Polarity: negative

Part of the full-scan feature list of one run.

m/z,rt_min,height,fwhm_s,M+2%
218.817,6.22,2.6e1,10,-
488.773,6.22,1.2e1,9,-
623.647,6.22,1.1e1,15,-
299.779,6.24,2.6e1,9,-
429.785,6.24,2.5e1,7,-
143.890,6.24,2.5e1,7,-
188.880,6.24,1.8e1,15,-
148.897,6.26,2.7e1,23,-
176.842,6.26,1.2e1,18,-
576.683,6.26,1.1e1,8,-
248.928,6.28,2.8e1,9,-
219.816,6.28,1.5e1,9,-
459.735,6.28,1.3e1,7,-
257.822,6.28,1.2e1,9,-
364.711,6.29,3.7e1,17,-
298.785,6.29,2.9e1,10,-
246.929,6.29,2.6e1,19,-
450.659,6.29,2.0e1,13,-
163.888,6.29,1.8e1,6,-
457.768,6.29,1.7e1,10,-
502.620,6.29,1.3e1,7,-
142.892,6.31,2.4e1,37,-
403.708,6.31,1.3e1,10,-
341.091,6.33,3.2e1,6,-
102.930,6.33,2.5e1,52,-
452.653,6.33,1.4e1,9,-
102.963,6.33,1.3e1,5,-
644.608,6.33,1.2e1,5,-
376.694,6.33,1.1e1,10,-
143.893,6.34,3.1e1,51,-
243.847,6.34,2.1e1,6,-
483.234,6.34,1.8e1,9,-
202.884,6.36,2.9e1,9,-
344.849,6.38,3.0e1,16,-
564.695,6.38,1.1e1,10,-
296.782,6.39,2.8e1,12,-
190.883,6.39,2.6e1,7,-
214.821,6.39,1.7e1,11,-
301.774,6.41,3.3e1,13,-
163.885,6.41,2.1e1,21,-
294.793,6.41,1.6e1,5,-
174.890,6.41,1.6e1,29,-
457.758,6.41,1.3e1,10,-
592.546,6.41,1.2e1,10,-
250.936,6.43,3.2e1,8,-
218.826,6.43,3.1e1,17,-
340.842,6.45,2.5e1,16,-
190.880,6.45,2.5e1,11,-
184.881,6.46,2.1e1,23,-
496.705,6.46,2.0e1,16,-
137.003,6.48,2.5e1,23,-
342.841,6.48,2.1e1,15,-
598.554,6.48,1.1e1,7,-
436.663,6.48,1.0e1,9,-
468.647,6.48,9.1e0,11,-
593.116,6.50,3.6e1,6,-
187.883,6.50,1.8e1,14,-
490.769,6.51,1.9e1,11,-
551.167,6.51,1.3e1,7,-
104.926,6.51,8.1e0,7,-
250.933,6.53,2.9e1,11,-
362.707,6.53,2.7e1,8,-
402.709,6.53,1.5e1,6,-
247.930,6.53,1.4e1,12,-
321.736,6.53,1.2e1,7,-
182.930,6.53,8.7e0,7,-
640.601,6.55,1.5e1,8,-
587.584,6.55,1.2e1,5,-
682.646,6.55,9.1e0,12,-
379.706,6.55,8.5e0,13,-
521.715,6.55,8.1e0,10,-
237.863,6.56,1.8e1,19,-
379.696,6.56,1.4e1,7,-
508.618,6.56,1.0e1,7,-
252.851,6.56,8.2e0,9,-
270.857,6.58,3.2e1,29,-
142.888,6.58,2.6e1,9,-
260.815,6.58,2.0e1,12,-
441.679,6.58,1.9e1,8,-
261.816,6.58,1.8e1,7,-
246.929,6.60,2.7e1,32,-
166.883,6.60,2.1e1,10,-
439.670,6.60,1.2e1,6,-
299.779,6.62,2.7e1,14,-
429.793,6.62,2.7e1,7,-
244.845,6.62,2.7e1,9,-
220.820,6.63,3.0e1,39,-
309.770,6.63,3.0e1,8,-
243.854,6.63,2.4e1,15,-
190.880,6.65,3.1e1,28,-
297.794,6.65,1.6e1,11,-
590.581,6.65,1.5e1,9,-
206.870,6.65,1.2e1,6,-
581.554,6.65,9.1e0,7,-
301.778,6.67,3.8e1,36,-
605.611,6.67,1.5e1,11,-
504.590,6.68,1.1e1,8,-
298.787,6.70,3.4e1,4,-
312.769,6.70,2.7e1,9,-
316.762,6.70,2.1e1,10,-
